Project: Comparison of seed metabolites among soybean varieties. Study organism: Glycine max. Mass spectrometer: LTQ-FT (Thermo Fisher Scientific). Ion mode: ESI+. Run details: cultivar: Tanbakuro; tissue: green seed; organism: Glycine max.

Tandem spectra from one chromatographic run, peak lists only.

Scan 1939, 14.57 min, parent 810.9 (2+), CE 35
strong (>30%): 680.1 736.6
medium (5-30%): 666.1 681.1 722.4 723.2 737.5 788.2 793.3 994.6 1065.6 1164.6 1165.7 1221.6 1222.6
weak (<5%): 308.3 667.2 727.6 788.9 794.0 1066.5 1166.5

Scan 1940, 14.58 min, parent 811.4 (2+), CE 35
strong (>30%): 736.6
medium (5-30%): 666.1 679.8 680.5 681.2 722.4 723.1 727.7 737.5 788.2 793.6 1065.5 1066.6 1164.5 1165.6 1221.7 1222.7
weak (<5%): 308.3 667.0 792.8 994.6 1166.8

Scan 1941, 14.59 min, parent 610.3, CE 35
strong (>30%): 397.3 448.3
medium (5-30%): 195.1 236.3 365.2 368.3 396.5 398.3 436.2 449.3 577.3 578.4 592.4
weak (<5%): 174.1 366.4 369.3 380.3 395.3 399.4 434.2 450.3 591.6

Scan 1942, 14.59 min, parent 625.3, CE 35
strong (>30%): 413.3 607.4 608.4
medium (5-30%): 381.3 395.3 396.4 414.4 593.3
weak (<5%): 195.1 278.3 322.1 354.2 364.3 382.4 411.3 448.4 594.4

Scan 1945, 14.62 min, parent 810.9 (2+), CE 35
strong (>30%): 680.0 736.6
medium (5-30%): 666.1 681.1 722.6 728.1 737.5 788.1 793.2 1065.5 1164.6 1165.6 1221.6 1222.5
weak (<5%): 308.3 667.1 789.1 794.1 994.4 1066.7 1166.6 1223.6

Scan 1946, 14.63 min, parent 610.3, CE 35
strong (>30%): 397.3 448.2
medium (5-30%): 195.2 236.3 365.3 368.1 396.4 398.4 436.2 449.2 450.3 577.3 578.3
weak (<5%): 174.2 366.3 395.1 404.1 435.3 437.3 591.4 592.3 593.4

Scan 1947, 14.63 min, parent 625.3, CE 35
strong (>30%): 413.3 607.3 608.4
medium (5-30%): 381.3 395.4 411.2 414.4 593.4 594.4
weak (<5%): 195.2 322.3 363.4 368.3 396.4 412.5 450.5 591.4

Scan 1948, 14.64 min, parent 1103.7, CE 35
strong (>30%): 665.3 666.4 1043.4
medium (5-30%): 485.3 486.3 607.5 608.4 647.4 648.3 667.3 668.2 745.6 834.3 892.4 893.4 1044.5 1045.6 1083.6 1084.7
weak (<5%): 339.3 536.4 632.4

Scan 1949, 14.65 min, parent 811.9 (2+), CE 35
strong (>30%): 680.2 736.4 737.1 788.2
medium (5-30%): 666.2 681.1 722.5 723.2 727.8 738.0 789.3 792.8 793.7 1065.5 1066.5 1164.6 1165.6 1166.7 1221.7 1222.6
weak (<5%): 308.2 994.6

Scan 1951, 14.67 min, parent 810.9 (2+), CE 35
strong (>30%): 680.1 736.7
medium (5-30%): 666.1 667.1 681.0 722.5 728.2 737.6 788.0 793.8 1065.4 1164.6 1165.7 1221.7 1222.8
weak (<5%): 308.2 723.6 736.0 788.9 792.9 1066.4 1166.8

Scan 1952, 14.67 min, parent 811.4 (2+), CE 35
strong (>30%): 680.1 736.7
medium (5-30%): 666.1 681.1 722.7 727.7 737.6 788.2 793.6 1065.6 1164.6 1165.6 1221.6
weak (<5%): 667.0 728.7 789.1 792.8 994.5 995.4 1066.6 1166.7 1222.6

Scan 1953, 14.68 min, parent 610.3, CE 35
strong (>30%): 397.3 448.3
medium (5-30%): 195.2 236.1 365.3 366.3 368.3 396.6 398.3 436.3 449.3 577.3 578.4
weak (<5%): 174.2 224.2 336.5 395.5 399.4 434.3 437.2 450.3 593.3

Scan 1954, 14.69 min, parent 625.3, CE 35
strong (>30%): 413.4 607.4 608.5
medium (5-30%): 381.4 395.3 411.3 414.4 593.3 594.4
weak (<5%): 195.2 324.3 382.2 396.3 450.2 609.5

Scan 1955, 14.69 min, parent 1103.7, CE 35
strong (>30%): 665.3 666.3 1043.4
medium (5-30%): 485.4 486.4 607.4 608.5 632.3 647.4 648.5 667.4 834.5 874.2 891.8 892.4 893.4 1044.5 1083.8 1084.8
weak (<5%): 487.3 1082.9 1085.8

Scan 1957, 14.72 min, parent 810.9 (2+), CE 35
strong (>30%): 680.1 736.6
medium (5-30%): 666.1 681.2 722.7 727.6 737.5 788.2 793.2 994.5 1065.4 1066.5 1164.6 1165.6 1221.5 1222.6
weak (<5%): 667.0 671.0 728.6 794.1 995.6 1166.7

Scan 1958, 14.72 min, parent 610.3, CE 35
strong (>30%): 397.3 448.3
medium (5-30%): 195.2 236.2 365.2 368.3 395.3 396.4 398.3 436.1 449.3 577.3 578.3
weak (<5%): 174.1 192.2 366.4 399.3 437.2 450.2 591.2 592.4 593.3

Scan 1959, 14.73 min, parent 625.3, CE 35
strong (>30%): 413.2 607.3 608.4
medium (5-30%): 195.1 381.3 395.3 411.3 414.3 593.2 609.5
weak (<5%): 322.2 324.4 363.4 382.2 383.4 396.4 412.5 436.3 448.2 450.3 573.4 591.5

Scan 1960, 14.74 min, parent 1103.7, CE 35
strong (>30%): 665.3 666.4 1043.4
medium (5-30%): 485.3 486.3 607.4 647.3 648.3 667.4 834.5 874.2 892.3 893.5 1044.6 1045.6 1083.6 1084.5
weak (<5%): 339.3 487.2 608.3 632.3 1085.6

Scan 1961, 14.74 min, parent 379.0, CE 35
strong (>30%): 310.0
medium (5-30%): 311.1 312.0

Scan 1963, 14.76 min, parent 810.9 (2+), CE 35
strong (>30%): 679.8 680.6 736.6
medium (5-30%): 666.0 722.4 723.1 727.7 737.6 788.2 793.2 794.0 1065.6 1164.6 1165.5 1221.6
weak (<5%): 308.2 666.9 789.2 994.6 1066.5 1166.5 1222.6

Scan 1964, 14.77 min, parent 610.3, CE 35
strong (>30%): 397.3 398.4 448.2
medium (5-30%): 195.1 236.2 365.3 368.3 395.2 396.6 436.2 449.2 577.3 578.3
weak (<5%): 174.2 336.3 366.3 369.2 399.4 437.3 450.2 591.4 592.4

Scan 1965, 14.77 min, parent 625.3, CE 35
strong (>30%): 413.2 607.4 608.3
medium (5-30%): 381.3 395.3 396.4 411.4 414.4 593.4 594.4
weak (<5%): 195.1 321.5 412.6 448.2 450.1 609.4

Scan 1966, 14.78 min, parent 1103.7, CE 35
strong (>30%): 665.3 666.3 1043.4
medium (5-30%): 339.2 485.4 486.4 607.4 632.4 647.3 648.4 667.5 892.0 892.7 893.6 1044.5 1045.6 1083.6 1084.7
weak (<5%): 504.4 536.3 859.4 1085.8

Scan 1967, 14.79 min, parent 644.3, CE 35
strong (>30%): 244.3
medium (5-30%): 245.2 345.5 625.4 626.4
weak (<5%): 227.3 346.4 383.4 401.2 559.0 559.8 610.2

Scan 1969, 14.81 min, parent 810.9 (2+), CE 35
strong (>30%): 666.1 679.9 680.6 736.4 737.1 1164.5
medium (5-30%): 722.8 723.7 727.8 738.1 787.9 788.7 793.2 794.2 994.5 1065.5 1066.6 1165.6 1221.8 1222.7
weak (<5%): 1166.6 1223.7

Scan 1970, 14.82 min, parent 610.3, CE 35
strong (>30%): 397.3 448.3
medium (5-30%): 195.2 236.3 365.2 366.3 368.3 396.5 398.3 436.2 449.3 450.4 577.3 578.2
weak (<5%): 174.2 348.1 395.4 413.3 434.3 437.3 463.1 591.4

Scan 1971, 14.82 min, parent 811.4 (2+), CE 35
strong (>30%): 680.1 736.7
medium (5-30%): 666.1 681.2 722.7 727.7 737.5 738.1 788.1 793.1 1065.4 1164.6 1165.6 1221.7 1222.7
weak (<5%): 308.3 667.1 723.5 794.0 994.6 1066.5 1166.8

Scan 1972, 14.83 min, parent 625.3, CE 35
strong (>30%): 413.3 607.3 608.3
medium (5-30%): 195.2 381.3 395.4 411.3 414.3 448.3 593.3 594.4
weak (<5%): 363.4 382.4 396.4 412.3 436.2

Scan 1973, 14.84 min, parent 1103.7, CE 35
strong (>30%): 665.3 666.4 1043.5
medium (5-30%): 339.4 485.3 486.4 504.3 607.3 647.3 648.3 667.4 835.5 859.7 892.6 1044.5 1045.5 1083.7 1084.7
weak (<5%): 487.3 514.3 834.5 1085.7

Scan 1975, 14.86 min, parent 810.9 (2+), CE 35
strong (>30%): 679.8 680.5 736.6
medium (5-30%): 665.9 666.6 681.5 722.6 727.7 737.6 788.2 793.1 1065.6 1164.6 1165.6 1221.5 1222.4
weak (<5%): 657.3 793.9 994.5 1066.6 1166.7 1223.4

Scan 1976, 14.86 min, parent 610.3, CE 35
strong (>30%): 397.3 448.3
medium (5-30%): 195.1 236.2 365.4 368.3 396.3 398.3 436.3 449.3 577.4 578.4
weak (<5%): 325.2 366.3 369.3 395.2 399.4 434.3 437.3 463.3 472.3 592.4

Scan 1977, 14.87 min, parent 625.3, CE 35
strong (>30%): 413.4 607.3 608.4
medium (5-30%): 195.1 381.3 395.3 396.3 411.4 414.4 593.3
weak (<5%): 349.2 363.4 436.4 448.4 591.2 594.4 609.4

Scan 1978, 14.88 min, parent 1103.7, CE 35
strong (>30%): 665.3 666.3 1043.3 1044.3
medium (5-30%): 339.2 485.4 486.3 487.3 514.3 536.3 607.3 632.3 647.4 648.4 667.3 745.4 891.5 892.5 1045.6 1083.5 1084.6 1085.8

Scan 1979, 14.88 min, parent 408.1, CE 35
strong (>30%): 390.7
medium (5-30%): 181.1 363.2 372.8 389.3
weak (<5%): 347.2 372.2

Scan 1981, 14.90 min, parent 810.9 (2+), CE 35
strong (>30%): 680.1 736.3 737.1
medium (5-30%): 666.1 667.0 681.1 722.6 723.6 727.8 738.0 788.1 788.9 793.2 794.2 994.4 1065.6 1066.6 1164.6 1165.6 1166.7 1221.6 1222.6

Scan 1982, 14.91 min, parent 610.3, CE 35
strong (>30%): 397.3 448.3
medium (5-30%): 195.2 236.3 325.1 365.3 368.3 396.4 398.4 436.2 449.3 450.3 472.2 577.4 578.4
weak (<5%): 348.2 366.3 399.4 437.2 463.1 481.1 592.3

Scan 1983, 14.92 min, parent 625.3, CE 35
strong (>30%): 413.2 607.4 608.3
medium (5-30%): 381.1 395.3 411.4 414.3 593.4 594.4
weak (<5%): 195.2 322.3 352.4 354.3 363.4 382.2 396.5 450.4

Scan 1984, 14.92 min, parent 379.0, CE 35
strong (>30%): 310.1
medium (5-30%): 309.3 311.1 312.0

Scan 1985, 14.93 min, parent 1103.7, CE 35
strong (>30%): 665.3 666.4 1043.5
medium (5-30%): 339.3 485.4 486.3 607.4 632.3 647.3 648.5 667.6 892.5 1044.5 1045.5 1083.7 1084.7
weak (<5%): 391.3 536.4 745.5 893.4 894.4 1074.0

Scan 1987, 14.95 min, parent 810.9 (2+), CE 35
strong (>30%): 680.1 736.6
medium (5-30%): 665.9 666.5 681.2 722.6 737.6 788.2 793.6 994.5 1065.5 1164.6 1165.6 1221.6 1222.6
weak (<5%): 439.4 671.3 727.5 728.2 794.6 1066.6 1166.6

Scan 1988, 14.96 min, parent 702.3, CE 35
strong (>30%): 373.2
medium (5-30%): 226.2 356.3 374.2 474.3 684.4
weak (<5%): 258.1 259.3 276.3 475.2 555.2 685.3

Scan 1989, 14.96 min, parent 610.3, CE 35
strong (>30%): 397.2 448.3
medium (5-30%): 195.1 236.2 365.1 366.3 368.4 398.3 436.2 449.3 577.3 578.4
weak (<5%): 174.2 192.1 224.2 336.2 369.4 395.3 399.5 434.3 450.3 592.3

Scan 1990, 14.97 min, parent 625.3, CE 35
strong (>30%): 413.2 607.2 608.4
medium (5-30%): 381.3 395.4 396.5 411.3 414.4 593.4 594.4
weak (<5%): 195.2 294.4 354.3 417.7 448.3 450.4 609.5

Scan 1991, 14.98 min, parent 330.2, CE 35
strong (>30%): 116.1 215.1 312.3
medium (5-30%): 187.2 216.1 311.1 313.3
weak (<5%): 117.2 252.9 283.3 284.3

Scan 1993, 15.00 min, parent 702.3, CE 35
strong (>30%): 373.2
medium (5-30%): 226.2 356.2 374.2 474.2 684.3
weak (<5%): 258.2 475.4 555.2 685.4

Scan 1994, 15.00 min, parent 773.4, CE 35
strong (>30%): 373.2
medium (5-30%): 258.3 356.2 374.3 474.2 626.2 755.3
weak (<5%): 226.2 259.2 587.2 756.4

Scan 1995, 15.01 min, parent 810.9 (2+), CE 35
strong (>30%): 666.1 679.8 680.6 736.4 737.1 788.1
medium (5-30%): 722.4 723.2 727.7 789.1 793.7 994.5 1065.6 1066.5 1164.7 1165.6 1166.6 1221.6 1222.6
weak (<5%): 308.3 538.4 728.8

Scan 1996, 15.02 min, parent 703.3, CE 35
strong (>30%): 373.2
medium (5-30%): 226.2 374.3 474.2 684.4
weak (<5%): 258.1 356.2 475.3 555.3 685.4

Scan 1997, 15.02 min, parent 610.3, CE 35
strong (>30%): 397.3 448.3
medium (5-30%): 195.2 236.3 365.3 368.2 396.6 398.3 436.2 449.3 577.3 578.4
weak (<5%): 196.2 224.2 366.3 395.4 399.3 437.2 450.3 591.3 592.3 593.4

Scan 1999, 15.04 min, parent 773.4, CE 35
strong (>30%): 373.2
medium (5-30%): 356.2 374.2 474.3 626.3 755.3
weak (<5%): 226.1 258.2 475.2 756.4

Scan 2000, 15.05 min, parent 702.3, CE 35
strong (>30%): 373.2
medium (5-30%): 226.2 374.3 474.3 684.4 685.3
weak (<5%): 258.2 356.3 475.3 555.2

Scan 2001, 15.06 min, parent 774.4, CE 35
strong (>30%): 373.2
medium (5-30%): 356.3 374.3 474.4 626.3 755.4
weak (<5%): 226.2 258.1 259.2 475.5 587.4 756.4

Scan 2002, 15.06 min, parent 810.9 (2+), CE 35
strong (>30%): 679.8 680.5 736.6
medium (5-30%): 665.9 666.6 722.4 723.1 727.7 737.5 788.2 793.3 1065.5 1066.6 1164.6 1165.6 1221.7 1222.7
weak (<5%): 308.2 789.1 794.1 994.4 1166.6

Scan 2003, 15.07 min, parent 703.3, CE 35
strong (>30%): 373.2
medium (5-30%): 226.2 374.2 474.3 684.3
weak (<5%): 258.1 356.3 475.3 555.2 685.4

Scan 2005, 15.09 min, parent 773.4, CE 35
strong (>30%): 373.2
medium (5-30%): 226.1 356.2 374.3 474.3 626.3 755.4
weak (<5%): 258.1 259.1 475.3 608.3 756.4

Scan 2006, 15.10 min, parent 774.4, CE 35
strong (>30%): 373.2
medium (5-30%): 356.3 374.2 474.3 626.2 755.4
weak (<5%): 226.2 258.3 756.4

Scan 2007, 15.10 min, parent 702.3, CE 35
strong (>30%): 373.3
medium (5-30%): 226.2 356.2 374.3 474.4 684.4
weak (<5%): 258.2 555.2 685.4

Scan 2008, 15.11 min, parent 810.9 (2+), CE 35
strong (>30%): 679.8 680.6 736.4 737.1 1164.5
medium (5-30%): 666.1 667.0 722.4 723.2 727.8 738.1 787.9 788.6 792.9 793.7 994.5 1065.6 1066.5 1165.6 1166.6 1221.6 1222.7

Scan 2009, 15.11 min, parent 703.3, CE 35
strong (>30%): 373.2
medium (5-30%): 226.1 374.2 474.4 684.4
weak (<5%): 356.1 375.3 555.2 685.4

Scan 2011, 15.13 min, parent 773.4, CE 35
strong (>30%): 373.2
medium (5-30%): 226.1 356.2 374.3 474.3 626.3 755.3
weak (<5%): 258.1 608.4 627.3 756.4

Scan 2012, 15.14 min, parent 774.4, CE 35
strong (>30%): 373.3
medium (5-30%): 226.2 356.2 374.3 474.3 626.3 755.3
weak (<5%): 258.1 375.2 401.3 627.4 756.3

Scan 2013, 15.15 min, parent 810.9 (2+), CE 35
strong (>30%): 679.9 680.6 736.6
medium (5-30%): 665.8 666.6 722.7 737.6 788.2 793.3 1065.5 1164.6 1165.6 1221.6 1222.6
weak (<5%): 671.2 681.5 727.7 789.2 794.1 994.5 1066.5 1166.7

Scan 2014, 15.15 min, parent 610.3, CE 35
strong (>30%): 397.2 448.3
medium (5-30%): 195.2 236.2 365.2 368.3 398.3 436.2 449.2 577.3 578.4
weak (<5%): 174.2 366.3 380.4 395.3 399.4 413.3 434.4 450.3 579.5 591.4 592.3
